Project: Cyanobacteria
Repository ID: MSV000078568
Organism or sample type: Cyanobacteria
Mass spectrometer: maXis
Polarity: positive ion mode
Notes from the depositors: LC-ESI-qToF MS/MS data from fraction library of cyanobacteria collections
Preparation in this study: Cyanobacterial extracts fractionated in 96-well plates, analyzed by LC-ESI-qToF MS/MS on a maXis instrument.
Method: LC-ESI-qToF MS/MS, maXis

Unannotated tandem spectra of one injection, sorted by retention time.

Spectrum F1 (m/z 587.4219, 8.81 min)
70.0405:38 132.9907:51 158.9583:43 161.1362:43 182.1042:46 226.2192:39 252.8750:39 277.2112:37 296.2355:40 352.2202:34 355.1846:35 371.1202:41 390.2799:41 391.3033:40 410.7974:38 432.2766:34 450.3377:54 451.3174:34 452.3123:49 459.3309:37 502.3548:39 512.2973:42 567.4277:42 569.4083:98 570.4186:63 584.3610:40 585.3740:34 587.4258:999

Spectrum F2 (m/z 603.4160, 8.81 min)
95.0864:90 166.0551:78 173.0763:214 174.0837:93 226.0756:102 279.1944:266 308.3598:81 309.1662:96 347.2218:144 352.2176:102 365.2231:206 365.2598:93 367.2058:98 395.1926:84 435.3024:203 436.3152:176 437.3203:93 465.3141:134 468.3058:87 473.3023:104 475.3438:96 497.4068:87 585.4091:510 586.4126:185 587.4060:84 601.3588:107 601.4103:95 603.4185:999

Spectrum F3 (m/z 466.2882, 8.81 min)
165.0937:279 177.1590:356 217.1962:348 226.9229:317 235.1511:348 242.2848:325 255.1333:356 293.2083:310 367.3267:286 393.2288:333 401.1854:286 432.8560:279 433.2371:356 452.1760:341 462.9122:286 463.1820:372 463.2292:271 463.2712:674 463.3266:372 463.4819:302 463.7948:325 464.2965:372 464.7768:433 466.2912:999

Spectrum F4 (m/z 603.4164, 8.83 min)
173.0763:102 192.1433:58 225.0741:99 257.1949:35 279.1920:157 309.1673:77 334.2441:36 352.2213:139 365.2311:118 379.2425:43 384.2095:54 435.3072:97 436.3139:185 437.3204:83 451.2999:71 465.3173:206 466.3263:110 468.3047:115 469.3103:45 475.3372:39 476.3410:128 517.3554:40 533.3457:44 585.4107:368 586.4150:194 587.4189:99 601.3962:44 603.4213:999

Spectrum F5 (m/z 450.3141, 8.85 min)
127.1492:49 151.1139:38 167.0744:37 175.9379:33 191.1829:38 199.1257:42 203.1705:39 219.1402:59 233.0084:40 235.2013:34 254.2292:48 266.2813:34 267.2871:37 307.0030:42 368.3243:33 369.2492:36 382.3003:35 389.3447:40 390.3019:200 390.3703:42 391.3048:66 392.3117:35 432.3858:36 438.2240:40 442.7644:40 447.2753:38 448.2969:63 450.3186:999

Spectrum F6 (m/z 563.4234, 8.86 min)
95.0839:122 109.1020:232 115.1165:128 133.1006:105 139.1158:107 147.1197:171 149.0957:118 159.1164:125 189.1574:109 195.1371:188 207.2117:198 218.1954:216 225.2214:104 235.1680:265 235.2064:382 247.2051:128 251.1982:148 253.2201:624 271.2209:109 275.2000:999 276.2034:249 293.2120:894 333.2820:105 426.3279:117 527.4106:370 545.4194:245 561.4105:171 563.4248:304

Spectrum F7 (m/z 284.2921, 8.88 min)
52.0490:7 54.0713:7 89.9925:8 95.0866:8 102.0889:8 103.0927:6 123.0775:7 125.1328:8 130.9243:7 135.1156:7 141.9597:8 152.1503:7 158.1617:8 159.0791:7 172.9751:7 175.1413:9 191.7692:10 204.0875:7 214.2153:7 215.0725:8 230.8772:8 231.2584:13 240.2636:8 253.3157:8 255.9261:6 268.2949:7 274.7322:9 284.2948:999

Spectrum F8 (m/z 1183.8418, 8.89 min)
421.3085:43 476.3456:78 477.3174:149 478.3146:63 505.3448:42 515.3687:42 516.3779:63 517.3488:126 557.3806:187 558.3813:96 585.4117:208 586.4091:44 603.4220:999 604.4218:404 605.4246:160

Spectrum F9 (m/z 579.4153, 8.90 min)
151.1137:81 219.0397:73 226.9507:84 236.1510:76 243.2343:79 275.2046:116 279.1920:189 293.2081:119 322.2410:75 365.2311:310 380.3294:94 421.2903:143 435.2703:178 435.3180:78 440.9440:79 482.3567:87 505.3434:260 506.3446:121 507.3689:119 519.3680:75 561.4113:111 562.4168:114 576.3937:78 576.4139:75 576.4235:78 577.4078:313 577.4564:119 579.4221:999

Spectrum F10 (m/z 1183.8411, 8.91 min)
224.1471:72 226.9528:77 315.1860:75 333.1969:112 366.2336:72 439.2113:72 477.3170:117 489.3624:80 505.3558:79 515.3611:114 516.3730:95 517.3478:369 518.3574:125 519.3593:85 527.3619:82 557.3830:218 559.3842:114 578.3519:83 579.4197:93 585.4133:213 602.3987:115 603.4247:999 604.4265:401 605.4272:127 628.4240:101 730.4257:79 845.2229:74 1006.9155:83

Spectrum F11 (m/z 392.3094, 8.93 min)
150.0269:73 205.0153:61 221.1418:78 268.2850:64 281.1489:64 315.1599:63 323.2670:64 331.3321:63 336.3648:59 347.2113:75 376.3227:64 390.2525:63 392.3140:999

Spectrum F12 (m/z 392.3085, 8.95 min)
111.1158:63 158.9586:44 213.1417:54 265.1420:41 268.2925:109 292.2351:53 304.1010:37 313.1634:42 332.2965:46 372.2491:43 390.2359:50 392.3137:999

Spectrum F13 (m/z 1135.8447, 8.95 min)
193.1524:52 225.0757:41 279.1942:88 352.2199:68 353.2277:54 366.2328:53 435.3230:43 436.3148:43 451.2869:49 465.3169:92 535.4144:41 561.4154:65 579.4203:999 579.5000:57 580.4241:299 581.4228:133 582.4300:59

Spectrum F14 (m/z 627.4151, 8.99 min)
121.0678:84 240.0942:102 288.9132:89 337.1724:82 354.1700:86 356.9358:89 365.2314:122 385.1773:102 419.2832:135 420.2896:319 421.2892:98 438.2887:159 452.2901:98 453.2739:146 461.2826:104 463.3056:102 476.3372:82 477.3174:82 481.2431:91 501.3239:206 502.3180:292 558.8341:100 609.4099:273 610.4051:102 611.4238:93 624.3875:113 625.4130:148 627.4220:999

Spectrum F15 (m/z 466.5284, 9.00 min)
143.0696:411 156.0714:411 204.9558:286 242.2856:558 245.1035:272 245.2313:301 262.2596:331 264.9285:331 270.3201:397 271.1519:264 378.1980:264 394.0711:331 397.3296:631 398.3694:419 439.5329:316 446.2384:309 461.1085:316 463.2852:264 463.7744:999 464.2577:323

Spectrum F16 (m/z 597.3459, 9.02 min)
158.9586:58 169.1048:59 211.0607:54 220.9318:56 226.9477:56 275.1266:64 281.1891:66 293.1345:615 294.1401:54 295.1377:64 295.1852:61 309.1805:84 315.1930:129 333.1351:56 345.1896:63 373.1035:339 374.1044:116 428.0384:68 464.2631:56 481.2855:125 485.2502:56 486.2283:77 493.2797:62 499.2957:110 577.3976:116 583.3996:92 595.3860:344 597.3529:999

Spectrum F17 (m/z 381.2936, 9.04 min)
109.1047:35 136.1191:47 158.9644:37 179.8102:52 226.9597:39 242.9332:33 243.0418:32 243.1597:32 245.1040:44 268.8914:45 279.0240:36 351.8736:37 378.2984:45 378.3446:31 378.3950:53 378.7861:33 381.2950:999

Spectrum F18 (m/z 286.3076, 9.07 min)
80.9664:96 191.0091:110 218.9187:85 220.9342:50 284.2949:142 284.3280:106 286.3104:999

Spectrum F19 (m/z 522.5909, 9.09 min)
107.0873:55 149.0705:41 155.1204:38 191.0230:37 217.1967:35 227.1606:41 229.1537:45 245.9952:34 249.9566:38 251.0906:38 251.1966:34 259.9150:45 269.2097:45 271.3174:48 279.1570:40 381.2964:64 412.2029:37 446.7637:44 464.5204:42 485.3650:48 503.3780:50 504.3027:40 516.2431:35 518.8601:42 519.3890:37 519.4406:36 520.5887:43 522.5956:999

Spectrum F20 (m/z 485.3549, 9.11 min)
166.0880:31 183.1027:23 187.0039:27 258.2859:29 259.2837:22 262.2500:25 265.9663:25 275.2574:22 288.9177:23 305.9438:23 323.2318:24 377.1693:30 401.2108:22 405.3554:27 419.2524:23 419.3340:26 464.5254:21 465.5313:30 468.3869:22 472.0580:31 479.7252:23 482.2747:38 482.4098:23 482.5280:112 483.2633:21 483.3721:37 483.5409:39 485.3610:999

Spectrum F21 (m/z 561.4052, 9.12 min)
107.0833:48 119.1420:60 128.9531:48 151.1090:40 171.1063:48 194.0388:50 210.9714:41 217.1941:51 221.0948:69 240.1190:47 275.2028:132 276.2040:71 288.9250:40 289.1106:55 289.1783:43 291.1945:107 292.1933:62 294.2102:87 295.2270:74 306.1631:44 307.1948:43 357.1491:45 507.2620:41 515.4077:45 543.4050:46 559.0932:41 559.4062:85 561.4134:999

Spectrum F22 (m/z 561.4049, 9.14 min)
109.1027:46 119.0873:59 150.1026:43 150.9352:58 168.1022:45 202.9888:43 222.8827:45 236.2120:71 243.1754:52 275.1974:125 287.1610:50 288.9310:91 291.1951:57 293.2077:60 311.1945:49 331.3034:45 430.1660:50 487.3615:49 495.1736:59 516.9491:46 529.8251:47 543.4037:80 544.4051:44 559.2856:46 559.3874:69 559.4268:62 559.5587:44 561.4126:999

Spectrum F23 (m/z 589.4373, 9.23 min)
155.0361:71 159.0026:62 159.1167:72 170.1000:76 187.0390:79 217.1116:64 219.1327:72 226.9566:74 235.2035:64 263.7471:88 276.1987:64 281.2458:67 283.2050:71 301.2143:96 315.1847:78 319.2255:62 320.2326:79 321.2841:68 365.2287:74 384.8683:64 404.9100:71 417.2979:98 449.2278:76 453.9010:69 570.8854:67 573.3741:76 587.3965:126 589.4393:999

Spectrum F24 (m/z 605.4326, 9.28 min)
225.0738:23 279.1906:16 280.1972:12 289.1744:14 293.2066:13 352.2185:30 365.2304:57 366.2340:20 379.2420:13 435.3051:18 436.3148:40 437.3200:20 443.3106:14 465.3215:43 468.3079:16 475.3421:12 476.3506:25 489.3547:19 517.3491:114 518.3524:42 541.3889:12 547.3989:12 559.3953:99 560.3961:31 587.4284:162 588.4319:97 589.4353:29 605.4385:999

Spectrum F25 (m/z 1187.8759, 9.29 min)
225.0805:44 241.1187:46 265.9689:40 279.1901:46 294.9460:41 303.1646:54 352.2157:60 365.1562:42 379.2469:44 475.4270:40 518.3899:54 548.4700:40 550.3914:65 559.3966:73 565.3635:44 587.4255:194 588.4294:64 589.4459:58 604.2949:42 605.4371:999 605.5529:45 606.4388:463 607.4500:149 608.4385:78 618.7790:44 747.4503:43

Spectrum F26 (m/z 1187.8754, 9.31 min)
121.1027:44 362.9311:62 394.2918:43 477.3187:55 491.1600:40 518.3893:78 519.3948:70 549.4727:41 559.3928:130 560.3960:55 565.3826:40 587.4251:103 605.4376:999 606.4403:337 607.4427:164 1141.7974:41

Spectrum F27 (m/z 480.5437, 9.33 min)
177.1093:44 191.1113:49 191.1856:59 200.1239:44 209.1167:49 213.1537:66 217.1911:47 236.2091:48 242.2857:54 243.1260:61 248.2042:53 253.2178:47 254.2751:42 256.2990:29 282.3120:43 301.1414:49 411.2307:66 413.2592:61 415.8485:60 441.2853:52 442.3373:64 451.4067:52 464.5252:54 476.9090:48 477.4089:56 478.3035:37 478.4314:48 480.5508:999

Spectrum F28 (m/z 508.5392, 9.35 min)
186.0874:63 201.1581:66 246.8729:73 256.2620:119 256.2953:77 257.2685:71 271.0760:66 284.2950:71 284.8551:73 285.2953:79 291.0590:63 304.8996:68 306.9046:63 332.1657:76 340.3587:61 372.6982:82 394.8926:66 413.3351:65 421.2180:63 424.1804:63 441.2946:73 465.3311:73 465.4213:77 467.3463:168 485.3622:65 506.3020:74 506.5645:73 508.5455:999

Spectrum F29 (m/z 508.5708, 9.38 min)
135.1246:408 172.0835:263 185.0138:292 226.9504:678 227.9769:255 256.2600:999 257.2664:467 264.1284:321 270.3103:328 284.2950:357 285.3085:328 294.2079:284 338.0968:292 341.3616:328 356.1833:379 428.9688:277 437.2317:554 440.1412:270 445.2793:284 463.3281:306 465.3351:255 467.3464:430 469.3234:321 485.3642:248 493.2480:255 505.3444:365 506.3465:620

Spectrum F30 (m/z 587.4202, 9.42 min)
91.0549:451 137.0613:403 219.1342:403 219.1754:413 226.9543:586 233.0721:586 235.2069:413 247.2081:480 249.9160:413 253.1893:403 301.2180:989 303.1167:490 315.9382:403 334.8523:423 336.9241:461 402.2160:451 403.2664:461 414.8709:423 454.8902:403 459.3069:490 509.8381:528 520.2943:403 551.8275:432 584.3817:999 584.4326:432 584.9042:461 585.4109:913 585.8721:423

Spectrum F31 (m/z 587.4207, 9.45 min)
153.0924:44 155.1034:49 158.9590:44 198.0741:49 217.1562:44 217.2031:43 227.1792:42 255.1727:43 281.1965:50 290.2151:47 317.2074:108 319.2274:77 320.2335:46 351.1805:48 369.2763:42 379.9151:43 382.9235:54 387.1960:60 395.3053:45 411.3764:47 453.8769:43 546.3950:56 569.4221:64 569.5231:46 584.8904:54 585.2515:58 585.4614:96 587.4285:999

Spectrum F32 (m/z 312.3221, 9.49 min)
109.0993:45 133.1103:51 166.0876:49 175.0095:49 203.1302:42 226.9505:43 243.9546:43 246.1916:42 250.9043:50 251.1313:46 271.2779:49 275.1873:43 277.2679:48 288.1192:53 295.1715:43 310.1311:45 310.2257:65 310.3121:67 312.3258:999

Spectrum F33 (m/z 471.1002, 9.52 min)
64.9067:218 116.0544:367 117.0548:234 125.1329:213 126.1278:260 172.1151:999 174.1132:271 177.0881:213 200.9534:314 217.9661:250 235.8360:271 248.0192:207 265.9676:287 267.9725:330 268.0298:207 271.2240:218 286.0399:441 297.0219:213 303.0785:207 336.9277:207 368.7864:245 395.1632:213 437.2245:234 468.3013:245 468.3728:228 469.2951:611 469.3397:330 469.3824:388

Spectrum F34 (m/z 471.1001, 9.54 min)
116.0528:123 121.0984:23 135.0069:28 137.0728:28 166.0929:27 172.1170:218 173.1223:25 174.1131:24 174.1498:22 195.0963:30 265.9587:48 268.9636:25 270.0418:23 286.0325:64 335.9782:25 345.1360:32 395.1580:26 404.2977:24 409.2791:30 428.4751:23 441.2658:25 451.3650:23 452.3803:25 468.5403:23 468.7983:28 469.2953:69 469.3655:35 471.1065:999

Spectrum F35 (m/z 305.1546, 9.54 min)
154.9841:64 158.9762:61 195.0713:61 261.1808:82 303.1062:87 303.1403:57 305.1562:999

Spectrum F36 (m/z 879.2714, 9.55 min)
172.1163:128 226.9492:86 227.0721:47 286.0352:58 288.0362:54 431.1673:55 434.1583:42 471.1047:999 472.1102:272 473.1034:467 474.1004:184 475.1020:157

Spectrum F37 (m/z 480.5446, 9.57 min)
204.0929:60 210.1131:70 232.1306:63 235.2063:54 257.3003:66 267.1938:53 270.3144:75 282.3235:56 328.8008:65 340.3659:59 347.8974:70 424.1802:72 440.3604:69 441.3036:47 451.2037:53 464.5113:53 478.2379:47 480.5482:999

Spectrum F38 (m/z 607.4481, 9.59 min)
129.9864:20 166.0600:21 225.0778:22 253.1090:18 265.9594:35 267.1486:17 275.1958:27 276.2120:18 279.1892:39 293.2116:17 365.2275:112 366.2335:27 367.2409:19 407.2781:46 408.2772:27 421.2904:43 435.3034:30 447.3413:20 463.3391:18 464.3440:22 465.3501:22 493.3514:19 496.3388:23 497.3369:23 589.4409:81 589.4912:25 605.4230:31 607.4542:999

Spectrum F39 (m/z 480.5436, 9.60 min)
105.0744:585 122.9848:671 155.1824:599 191.1111:884 214.2531:599 226.9567:514 235.2035:500 240.2760:528 254.2779:542 255.2929:542 256.2860:642 279.8957:771 350.7024:642 383.1797:585 411.3444:656 413.2627:585 414.9961:542 439.3573:699 441.3034:528 441.3510:671 444.8769:557 457.3592:571 458.3582:642 477.3967:528 478.2714:628 478.5178:671 478.7529:656 478.8008:999

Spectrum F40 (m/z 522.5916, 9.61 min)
141.1642:17 157.0872:18 183.1265:21 184.8894:17 197.1335:18 235.1698:19 235.2004:21 242.2883:19 263.1204:19 271.3238:17 309.1472:22 309.2063:17 321.0807:19 349.2799:18 373.0981:23 388.9473:18 432.9355:17 452.3080:17 455.2703:29 459.1057:19 484.3735:17 490.8160:21 506.5665:24 520.2071:24 520.3403:17 520.4237:23 520.5869:30 522.5986:999

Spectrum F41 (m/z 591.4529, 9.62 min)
129.9900:101 137.0937:90 174.0840:86 184.8840:99 232.1277:90 240.1000:90 252.8738:191 263.2498:94 270.9876:103 271.0793:92 301.2203:92 312.2166:101 313.1844:92 317.9254:124 320.8740:96 321.2306:101 321.8586:107 395.3714:88 408.1844:96 526.2892:118 555.2728:94 558.3394:120 588.4402:90 589.1755:99 589.4108:234 589.4384:212 589.5089:94 591.4596:999

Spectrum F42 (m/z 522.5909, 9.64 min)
133.0808:20 133.1061:22 151.1189:30 175.1470:19 207.2102:24 215.1839:21 226.9422:18 235.2087:39 239.1574:23 253.2153:20 255.0677:26 270.3168:56 271.3201:20 288.2180:18 323.2069:25 349.2786:22 350.2784:18 354.2153:20 388.8549:19 408.2900:26 437.3100:23 465.1822:18 480.2923:23 482.9959:19 495.1522:19 520.1085:19 520.5772:56 522.5964:999

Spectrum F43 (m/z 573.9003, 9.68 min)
183.1192:390 210.1141:309 254.1503:325 257.0713:406 266.0641:406 267.2667:284 300.9659:309 301.1835:333 305.2451:309 315.2357:398 341.3395:325 371.1716:268 374.1998:382 377.2474:292 419.3347:463 421.3586:406 440.9746:366 445.7183:422 452.2426:333 503.4243:422 522.7861:406 530.5280:641 555.9223:300 565.3691:366 567.8956:300 571.3138:471 571.4142:569 573.9069:999

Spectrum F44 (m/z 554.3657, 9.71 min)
95.1004:57 169.0922:61 175.1470:54 254.2166:53 265.9600:51 336.2562:64 352.8645:48 358.2685:49 371.2140:55 380.7845:48 391.2007:52 417.2424:53 417.9009:49 443.9758:50 485.3113:75 492.3353:59 509.5537:89 511.8223:53 533.4526:50 534.5687:49 543.3800:174 543.8809:53 551.3550:377 551.5942:63 551.6299:51 551.8834:95 552.3548:132 554.3710:999

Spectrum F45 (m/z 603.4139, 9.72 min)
120.9914:383 125.0952:322 139.1501:376 155.1101:369 158.9665:500 191.1803:356 231.0955:335 235.2100:814 251.1702:404 253.2203:671 263.2421:328 265.9665:376 279.1928:999 279.2313:322 281.2501:445 293.2140:328 335.2482:356 352.2213:486 365.2331:630 379.2442:349 380.2565:465 436.3114:424 465.3247:534 469.9419:349 570.8869:376 589.4365:527 601.3624:322 601.4966:465

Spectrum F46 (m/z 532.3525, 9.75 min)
60.0111:72 110.9963:85 137.1497:98 138.1420:72 159.1192:79 173.0772:86 175.0939:81 179.1756:76 188.1047:93 189.1653:88 217.1949:76 226.9459:138 235.2015:157 253.2184:210 259.1967:83 270.3132:79 276.1624:93 329.2379:112 363.1550:81 395.2132:74 521.3613:152 521.8727:160 529.3190:164 529.4399:79 529.8732:104 530.3671:164 530.5268:471 532.3558:999

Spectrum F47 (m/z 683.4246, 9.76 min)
149.0899:710 217.1996:539 257.1214:618 265.9691:473 283.2653:526 293.2090:631 293.2601:539 315.1851:473 316.1925:552 383.2419:500 411.2138:578 418.1644:526 419.2843:486 442.3617:500 483.9313:670 495.5763:526 532.3562:960 532.8616:657 533.3441:999 539.2712:644 553.2622:513 562.2684:592 613.3751:500 613.4376:657 623.4019:894 680.4490:920 681.4357:776 681.5226:539

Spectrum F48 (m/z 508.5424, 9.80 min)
158.9737:39 166.0864:50 188.1048:39 214.1687:50 217.9600:42 247.0138:39 253.1573:39 256.2651:46 257.2650:75 268.2949:46 270.3231:54 285.3311:55 306.1731:49 336.7520:44 339.1300:47 395.3280:43 406.3932:42 421.1978:43 437.2338:110 438.2608:46 471.0963:45 471.7978:43 481.2644:43 492.5483:64 497.3723:41 499.3477:79 506.2961:53 508.5493:999

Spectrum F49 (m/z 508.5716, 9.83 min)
129.9855:66 166.0903:81 201.1215:75 210.1163:78 226.9612:61 256.2594:150 268.3047:69 271.0828:63 276.8773:61 284.2931:120 299.0379:75 304.9868:64 311.2891:72 321.2914:69 323.8900:77 326.2871:77 326.3401:66 349.2318:78 357.9702:63 358.7727:84 376.1954:67 437.2240:63 465.2456:89 471.8238:83 489.5032:63 494.8147:72 499.3629:89 508.5741:999

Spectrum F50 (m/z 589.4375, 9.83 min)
173.0825:67 239.1020:50 271.1581:54 292.9910:64 293.2104:88 319.2234:39 327.2044:52 340.2782:75 365.9366:57 376.9562:68 383.3277:53 461.2918:66 509.5454:60 514.4051:42 522.3292:38 525.2627:54 525.3098:56 537.9134:49 554.4061:67 559.2335:56 571.4252:43 572.4405:36 573.3978:41 574.4671:63 587.3824:43 587.4431:110 589.4445:999

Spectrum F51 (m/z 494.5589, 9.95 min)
155.0311:87 158.9586:96 184.8861:90 199.1533:112 208.1647:90 226.9522:149 242.0870:90 244.8196:85 261.1162:87 269.2964:151 270.3206:79 271.3120:77 271.9024:106 353.1962:100 362.8321:98 373.1210:106 403.1736:75 422.2111:79 429.3361:77 430.9045:85 431.1111:75 448.7721:77 451.3730:102 491.2172:92 491.4466:85 491.5198:96 492.5458:136 494.5628:999
